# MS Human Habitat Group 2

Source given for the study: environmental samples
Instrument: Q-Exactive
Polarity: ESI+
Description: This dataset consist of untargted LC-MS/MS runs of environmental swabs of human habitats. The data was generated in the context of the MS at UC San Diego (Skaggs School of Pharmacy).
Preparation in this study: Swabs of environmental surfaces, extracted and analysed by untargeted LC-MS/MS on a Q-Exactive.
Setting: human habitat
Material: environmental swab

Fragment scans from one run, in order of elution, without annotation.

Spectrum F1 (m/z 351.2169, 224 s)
above 33% of base peak: 99.044 125.096 351.221. 8-33%: 93.070 95.086 101.060 107.086 109.065 121.101 123.081 149.096 167.107 209.120 333.212.

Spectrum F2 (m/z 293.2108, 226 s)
above 33% of base peak: 81.070 93.070 95.050 95.086 99.044 107.086 109.101 119.086 121.101 123.081 125.060 149.096 209.117 251.106.

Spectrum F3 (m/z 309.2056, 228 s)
above 33% of base peak: 81.070 93.070 95.086 99.044 107.086 109.101 121.101 123.081 125.096 127.112 133.101 205.122 291.202 309.210.

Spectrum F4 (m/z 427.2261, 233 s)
above 33% of base peak: 427.228. 8-33%: 81.070 83.051 93.070 95.050 95.086 99.046 107.086 109.065 109.102 119.086 123.082 125.096 149.096.

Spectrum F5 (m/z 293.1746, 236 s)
above 33% of base peak: 81.070 93.070 95.086 99.044 105.070 107.086 109.101 119.086 121.101 123.081 133.101 145.101 149.096 293.178.

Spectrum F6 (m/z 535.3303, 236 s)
above 33% of base peak: 535.327. 8-33%: 95.086 107.086 125.096 227.127. below 8%: 81.070 93.070 99.045 109.065 109.101 123.081 137.060 189.114 373.185.

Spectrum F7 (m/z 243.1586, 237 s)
above 33% of base peak: 81.071 83.087 95.087 97.103 107.087 125.098 133.103 161.135 179.146 183.177 189.115 189.130. 8-33%: 119.087 207.141.

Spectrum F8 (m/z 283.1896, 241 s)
above 33% of base peak: 81.070 93.070 95.086 101.060 107.086 109.101 111.044 121.101 123.117 139.075 139.112 239.107 265.180 283.193.

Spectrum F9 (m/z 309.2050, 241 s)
above 33% of base peak: 81.070 93.070 95.086 99.044 107.086 109.101 119.086 121.101 123.081 125.096 149.096 275.205 291.202 309.209.

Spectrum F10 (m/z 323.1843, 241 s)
above 33% of base peak: 323.182. 8-33%: 81.070 93.070 95.050 95.086 107.086 109.065 123.081 135.082 153.091 259.169 287.169 289.184 305.175.

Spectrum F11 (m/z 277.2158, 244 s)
above 33% of base peak: 81.070 91.055 93.070 95.086 105.070 107.086 109.065 109.102 117.070 119.086 121.101 133.101 135.117 233.133.

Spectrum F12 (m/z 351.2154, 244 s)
above 33% of base peak: 351.214. 8-33%: 81.070 93.070 95.086 99.044 107.086 109.101 119.086 121.103 123.081 125.096 133.101 149.098 333.213.

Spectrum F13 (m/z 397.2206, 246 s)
above 33% of base peak: 81.071 95.087 97.103 99.046 107.087 109.103 123.082 125.098 189.115 227.132 397.221. 8-33%: 93.071 119.087 173.135.

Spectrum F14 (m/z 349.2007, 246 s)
above 33% of base peak: 81.070 95.086 151.075 285.184 331.190 349.204. 8-33%: 93.070 99.044 105.070 107.086 109.101 123.081 135.080 304.232.

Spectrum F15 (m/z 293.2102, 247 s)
above 33% of base peak: 81.070 93.070 95.050 95.086 107.086 109.101 119.086 121.101 123.081 133.101 137.096 149.096 151.112 277.221.

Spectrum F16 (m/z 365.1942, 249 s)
above 33% of base peak: 365.195. 8-33%: 81.070 93.070 95.086 99.044 107.086 109.101 119.086 121.101 123.080 125.096 133.101 149.096 349.201.

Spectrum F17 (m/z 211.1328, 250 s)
above 33% of base peak: 81.034 81.070 83.050 83.086 93.070 95.050 99.044 105.034 119.086 133.101 149.060 175.111 193.122 211.136.

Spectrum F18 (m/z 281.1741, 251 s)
above 33% of base peak: 81.070 93.070 95.086 98.060 99.044 107.086 109.101 119.086 121.101 123.081 123.118 139.075 263.168 265.184.

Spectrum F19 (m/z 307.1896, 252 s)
above 33% of base peak: 95.086 261.185 291.200 307.193. 8-33%: 81.070 93.070 99.044 107.086 109.101 119.086 133.101 149.096 191.109 289.179.

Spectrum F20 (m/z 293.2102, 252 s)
above 33% of base peak: 81.070 93.070 95.050 95.086 107.086 109.101 133.101 151.112 165.127 177.054 275.205 277.148 277.184 277.221.

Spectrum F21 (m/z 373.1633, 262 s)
above 33% of base peak: 187.075. 8-33%: 188.079 269.153. below 8%: 81.070 95.086 107.086 109.101 125.096 199.075 213.091 227.143 270.157 373.162.

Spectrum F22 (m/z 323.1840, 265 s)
above 33% of base peak: 95.086 323.183. 8-33%: 81.070 93.071 99.082 107.086 109.065 109.101 121.101 125.061 135.081 153.091 289.179 307.195.

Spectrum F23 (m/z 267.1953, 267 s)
above 33% of base peak: 81.070 83.086 93.070 95.086 107.086 109.101 119.086 121.101 133.101 135.117 147.117 249.189 251.200. 8-33%: 99.081.

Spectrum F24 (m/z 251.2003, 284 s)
above 33% of base peak: 79.055 81.070 83.086 93.070 95.086 107.086 109.101 121.101 123.117 133.101 135.117. 8-33%: 119.086 135.080 233.190.

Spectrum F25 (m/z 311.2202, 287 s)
above 33% of base peak: 81.070 83.086 93.070 95.086 107.086 109.101 121.101 125.096 133.101 156.065 275.200 277.220 293.210 311.219.

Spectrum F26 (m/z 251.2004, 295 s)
above 33% of base peak: 79.055 81.070 93.070 95.086 107.086 109.101 121.101 123.117 133.101 135.117 191.179 251.204. 8-33%: 83.086 149.096.

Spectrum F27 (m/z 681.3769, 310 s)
above 33% of base peak: 185.096. 8-33%: 186.099 267.174 681.377. below 8%: 197.096 211.112 268.177 369.206 387.216.

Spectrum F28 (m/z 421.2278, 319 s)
above 33% of base peak: 341.266 421.232. 8-33%: 146.982 221.055 321.143 342.269. below 8%: 203.044 322.147 343.271.

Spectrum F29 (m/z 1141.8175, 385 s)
above 33% of base peak: 1141.815. below 8%: 92.982 115.113 173.156 174.159 215.811 273.926 312.970.

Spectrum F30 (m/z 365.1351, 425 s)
above 33% of base peak: 365.136. 8-33%: 89.061. below 8%: 110.073 130.162 158.967 184.891 270.312 303.236 352.357.
